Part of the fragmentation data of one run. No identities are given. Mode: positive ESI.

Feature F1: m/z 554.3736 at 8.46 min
554.374:100 551.635:52 551.368:13 552.640:11 552.340:10 552.396:6 195.100:4 209.076:4 175.106:4 550.629:4

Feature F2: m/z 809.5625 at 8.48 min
809.559:100 807.494:25 807.553:17 806.502:8 184.075:8 293.208:5 227.132:5 181.084:4 399.248:4 135.115:4 335.146:4 353.272:4 521.352:4 209.117:4

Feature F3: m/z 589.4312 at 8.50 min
589.430:100 411.363:76 412.366:18 587.555:13 587.390:5 413.371:4 587.354:3 519.263:3 317.174:3 429.378:2

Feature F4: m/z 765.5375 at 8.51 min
765.538:100 763.464:15 763.523:12 762.519:11 227.127:8 762.433:5 749.486:4 125.095:4 226.951:4 451.251:4

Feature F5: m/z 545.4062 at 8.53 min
545.405:100 543.328:2 543.379:1 383.297:1 349.198:1 301.214:1 80.949:1 187.148:1 483.357:1 123.118:1 227.126:1 319.225:1 135.115:1 435.271:1

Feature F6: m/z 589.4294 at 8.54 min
589.430:100 411.364:97 587.551:24 412.367:17 317.173:16 587.360:8 318.180:4 125.095:4 586.378:4 554.378:3 97.101:3

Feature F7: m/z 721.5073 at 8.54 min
721.510:100 719.469:26 718.434:14 233.118:5 718.505:5 533.347:4 363.221:3 663.427:3 189.105:3 200.954:3

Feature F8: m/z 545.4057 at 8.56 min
545.404:100 543.339:6 543.402:2 255.214:2 262.151:2 95.049:1

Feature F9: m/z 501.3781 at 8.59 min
501.379:100 499.338:7 499.371:6 95.086:2 123.081:2 133.099:2 483.340:2 125.063:2 201.088:2 81.071:1 499.292:1

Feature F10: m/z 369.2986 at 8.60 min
369.299:100 367.228:4 124.088:3

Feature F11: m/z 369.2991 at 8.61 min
369.298:100 368.424:13 369.422:3

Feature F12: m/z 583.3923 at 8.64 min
583.394:100 581.363:13 317.170:5 521.382:4 580.393:4 311.295:4 95.088:3 125.095:3 235.137:3 139.113:3 263.131:3 521.330:3

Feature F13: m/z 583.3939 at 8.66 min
583.396:100 581.370:12 317.175:7 580.378:5 297.147:3 251.124:3 581.600:3 315.160:3 137.059:3 140.067:3

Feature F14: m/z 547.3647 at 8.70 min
547.363:100 545.343:39 545.404:37 249.148:13 109.102:10 123.082:9

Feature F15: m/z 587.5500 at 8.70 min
587.551:100 317.173:43 584.396:33 585.385:27 584.897:26 318.174:8 161.135:8 261.111:7 199.133:6 586.048:6 142.940:6 141.092:6 583.897:6 95.083:5 195.099:5 123.043:5 149.098:5 165.129:5 133.067:5

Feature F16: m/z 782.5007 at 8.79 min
782.500:100 779.488:20 780.467:12 780.516:11 779.556:10 283.264:7 407.164:6 166.087:5 227.125:5 193.124:4

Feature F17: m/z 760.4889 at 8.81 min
760.489:100 757.501:5 757.454:5 758.451:5 133.084:3 699.508:3 741.450:2

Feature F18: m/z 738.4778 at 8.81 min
738.477:100 735.457:7 736.478:5 735.415:3 735.512:3 165.087:2 177.116:2 495.335:2 166.093:1 377.197:1 167.108:1 292.199:1

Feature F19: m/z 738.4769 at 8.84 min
738.476:100 735.516:17 736.523:10 735.454:9 736.461:6 141.097:3 736.382:2 694.470:2 267.124:2 451.322:2 125.095:2

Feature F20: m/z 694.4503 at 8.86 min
694.449:100 691.495:8 691.435:5 692.493:2 283.267:2 227.131:2 692.441:2 177.113:1 395.201:1 393.219:1 692.391:1 89.062:1 159.118:1 171.100:1 133.086:1 123.083:1 691.389:1 105.068:1

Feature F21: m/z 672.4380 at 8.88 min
672.436:100 669.429:3 670.440:3 283.262:2 177.112:1 81.071:1 127.075:1 155.106:1 167.066:1 503.331:1 449.313:1 670.933:1

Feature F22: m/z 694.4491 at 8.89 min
694.451:100 691.498:39 692.501:19 133.086:2 151.111:2 311.296:2 149.093:1 284.260:1 575.345:1 403.194:1 650.423:1 227.129:1 377.238:1 406.256:1

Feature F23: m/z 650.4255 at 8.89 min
650.423:100 647.470:15 647.422:6 648.474:5 648.433:4 283.263:2 133.085:2 613.414:1 83.087:1 648.912:1 166.088:1

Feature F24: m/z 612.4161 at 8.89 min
612.415:100 317.173:12 283.263:10 609.418:6 427.353:6 284.265:4 318.170:3 221.116:3 610.410:3 315.093:2 353.155:2 181.084:2 173.094:2 95.087:2 255.233:2

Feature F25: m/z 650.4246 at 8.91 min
650.423:100 647.470:33 648.475:11 133.087:1 647.346:1 200.948:1 317.170:1 291.198:1

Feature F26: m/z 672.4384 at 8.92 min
672.438:100 670.440:14 669.440:5 283.267:4 669.487:3 359.216:3 83.087:2 167.105:2 237.111:2 175.113:2 263.158:2 135.118:2 377.228:2 399.212:2

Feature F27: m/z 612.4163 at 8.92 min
612.414:100 317.176:22 283.267:16 609.414:6 610.407:5 318.174:5 610.445:5 610.588:3 610.354:3 165.051:3 80.948:3 359.219:3 425.341:3 211.095:2 151.113:2

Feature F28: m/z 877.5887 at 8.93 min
877.589:100 875.544:17 875.615:7 874.532:6 875.680:4

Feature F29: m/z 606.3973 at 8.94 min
606.398:100 603.445:27 604.451:12 603.390:5 604.393:3 283.268:2 359.219:1 133.084:1 107.085:1 581.359:1 124.081:1

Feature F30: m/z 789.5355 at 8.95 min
789.536:100 787.498:5 786.512:2 359.214:2 125.096:2 785.463:2 135.118:1 277.181:1

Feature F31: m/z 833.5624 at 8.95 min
833.560:100 831.518:18 830.510:9 830.579:5 184.073:3 171.102:3 773.478:3 829.536:3 123.078:2 733.452:2 291.187:2 305.131:2 815.478:2

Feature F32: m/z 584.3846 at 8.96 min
584.383:100 581.395:2 581.439:2 209.080:2 582.367:2 181.084:2 317.175:2 89.059:1 295.147:1 123.043:1 582.549:1 359.220:1 261.153:1 539.379:1 183.100:1 279.157:1 151.115:1 166.088:1

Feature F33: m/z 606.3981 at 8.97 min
606.397:100 603.448:29 604.449:12 603.395:6 351.178:2 283.263:2 249.145:2 535.347:1 403.238:1 305.167:1 197.084:1 433.331:1 604.322:1 263.167:1 541.295:1 96.083:1 239.126:1 89.060:1 234.155:1 307.192:1

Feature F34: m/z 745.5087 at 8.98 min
745.509:100 743.506:5 743.471:5 742.467:2 197.075:1 359.221:1 179.100:1 249.163:1

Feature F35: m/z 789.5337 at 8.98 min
789.534:100 787.498:13 786.488:5 786.531:3 184.072:2 787.591:2 485.159:2

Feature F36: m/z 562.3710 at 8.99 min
562.370:100 559.420:30 560.422:13 282.279:8 310.311:7 261.148:3 560.362:2 299.308:2 263.162:2 327.334:2 233.116:2 309.325:1 311.310:1 281.296:1 377.211:1 321.234:1 283.290:1

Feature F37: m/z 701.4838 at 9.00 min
701.484:100 699.443:5 401.227:2 698.437:1 403.244:1 301.212:1 310.282:1 149.094:1 227.126:1 359.178:1 306.277:1 403.204:1 499.263:1 333.169:1

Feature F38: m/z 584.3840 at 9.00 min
584.383:100 558.018:4 581.397:4 519.311:2 582.411:2 333.197:2 582.320:2 261.151:2 141.089:2 541.287:2 229.081:2

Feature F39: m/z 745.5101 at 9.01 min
745.511:100 743.512:6 742.492:2 532.329:1

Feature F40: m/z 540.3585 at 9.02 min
540.357:100 537.344:5 225.041:4 538.340:3 285.010:3 356.075:3 537.297:2 127.114:2 393.223:2 89.061:2 211.092:2 200.959:2 538.591:2 81.070:1 299.066:1 311.298:1 266.999:1 109.067:1 282.274:1 327.252:1 133.088:1 95.087:1

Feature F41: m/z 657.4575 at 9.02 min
657.457:100 655.446:3 654.445:1 275.086:1 419.229:1 333.165:1 541.292:1 415.247:1

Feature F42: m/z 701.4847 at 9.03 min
701.483:100 699.446:3 699.477:3 306.280:2 401.242:1 402.229:1 698.471:1 227.128:1 249.107:1

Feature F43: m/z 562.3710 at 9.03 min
562.370:100 559.132:26 559.420:23 310.312:23 560.136:18 282.280:17 559.363:7 560.417:7 299.304:6 311.308:5 261.147:5 309.327:5 281.301:4 255.121:3 321.240:3 411.369:3 97.067:3 327.337:3 531.333:3 128.956:2 300.303:2

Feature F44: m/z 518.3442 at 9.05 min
518.344:100 516.399:15 515.389:12 516.348:4 326.964:3 124.081:3 459.345:2

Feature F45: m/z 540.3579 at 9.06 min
540.356:100 285.011:9 537.371:8 355.070:8 538.378:8 225.039:7 223.069:7 200.958:4 83.085:3 537.280:3 356.072:3

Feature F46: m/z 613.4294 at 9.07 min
613.431:100 317.173:8 427.355:3 611.401:3 283.267:2 611.895:1 318.177:1 610.582:1 311.290:1 284.273:1 189.112:1 610.406:1 209.112:1 175.111:1 255.233:1 371.174:1

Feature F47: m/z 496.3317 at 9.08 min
496.330:100 494.570:20 494.329:7 123.084:7 164.083:7 493.344:7 223.097:6 125.096:6

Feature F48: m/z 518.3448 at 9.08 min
518.344:100 515.393:17 516.344:13 516.389:11 209.080:8 211.092:7 109.101:5

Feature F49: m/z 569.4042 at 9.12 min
569.404:100 283.282:18 310.314:17 282.281:11 311.312:10 566.629:7 567.364:7 328.342:5 566.410:4 163.113:4 226.949:4 300.309:4 312.328:3 309.166:3 153.091:3

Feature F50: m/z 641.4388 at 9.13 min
641.436:100 639.428:10 283.264:9 311.294:9 638.602:5 317.172:4 211.092:4 455.344:4 639.615:4 638.430:3 189.114:3 312.301:3 397.223:2 638.399:2 545.345:2 305.160:2

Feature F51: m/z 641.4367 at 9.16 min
641.436:100 311.295:11 283.261:9 639.412:8 545.341:5 638.609:4 638.422:4 284.265:3 345.197:3 425.348:3 523.352:3 207.103:2 211.107:2 167.107:2 526.326:2

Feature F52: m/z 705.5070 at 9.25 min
705.514:100 703.473:29 184.071:9 109.066:6 702.437:6 227.128:5 90.978:5 249.147:5 481.365:5

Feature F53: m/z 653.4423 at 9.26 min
653.440:100 651.422:44 650.422:21 211.096:12 465.334:11 319.192:8 595.313:7 133.099:6 140.070:6 209.080:6 463.305:6 297.279:6 235.133:6 99.081:6

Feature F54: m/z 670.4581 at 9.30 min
670.453:100 667.448:12 668.469:10 311.294:7 283.264:4 483.357:4 667.650:4 668.621:3 285.264:3 426.338:3 253.107:3

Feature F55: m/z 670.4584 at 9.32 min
670.457:100 311.293:9 312.299:6 667.439:4 283.266:4 667.495:4 668.447:3 668.630:3 667.637:2 108.090:2 667.374:2 295.154:2 135.116:2

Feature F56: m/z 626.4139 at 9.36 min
623.033:100 624.034:25 626.413:16 541.013:8 477.997:5 559.018:5 623.427:4 478.997:3

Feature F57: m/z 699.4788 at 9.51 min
699.477:100 401.234:7 387.249:3 697.471:3 696.479:3 388.257:2 311.296:2 123.043:2 184.075:2 197.079:2 696.430:2 402.237:2

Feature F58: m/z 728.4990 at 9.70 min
728.501:100 725.480:4 685.455:3 197.078:2 149.095:2 702.471:2 726.477:2 639.449:2 705.282:2

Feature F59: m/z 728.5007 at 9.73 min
728.500:100 725.468:4 123.041:2 685.436:2 395.206:1 423.227:1 184.888:1 724.981:1

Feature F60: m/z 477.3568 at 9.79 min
477.356:100 475.332:7 184.889:6 181.083:5 475.413:4

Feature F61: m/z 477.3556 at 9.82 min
477.358:100 362.196:34 305.129:20 306.135:17 361.193:16 363.200:10 418.261:9 475.331:9 250.067:9 184.888:8 307.135:8 475.417:7 417.254:5 475.297:5

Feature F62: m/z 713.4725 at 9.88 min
713.478:100 710.433:7 710.216:6 184.888:4 209.075:4 284.813:4 711.528:4 624.475:4 211.095:4 710.162:4

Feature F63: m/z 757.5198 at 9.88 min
757.517:100 755.445:4 755.514:4 80.950:4 95.047:3 284.819:3 754.564:3 216.924:2 200.952:2

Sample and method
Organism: Homo sapiens
MS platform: maXis
Study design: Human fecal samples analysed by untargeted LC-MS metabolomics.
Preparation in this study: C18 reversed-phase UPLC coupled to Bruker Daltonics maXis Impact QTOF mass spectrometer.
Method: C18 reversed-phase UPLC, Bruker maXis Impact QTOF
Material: feces
Data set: ONR - Human- QTOF
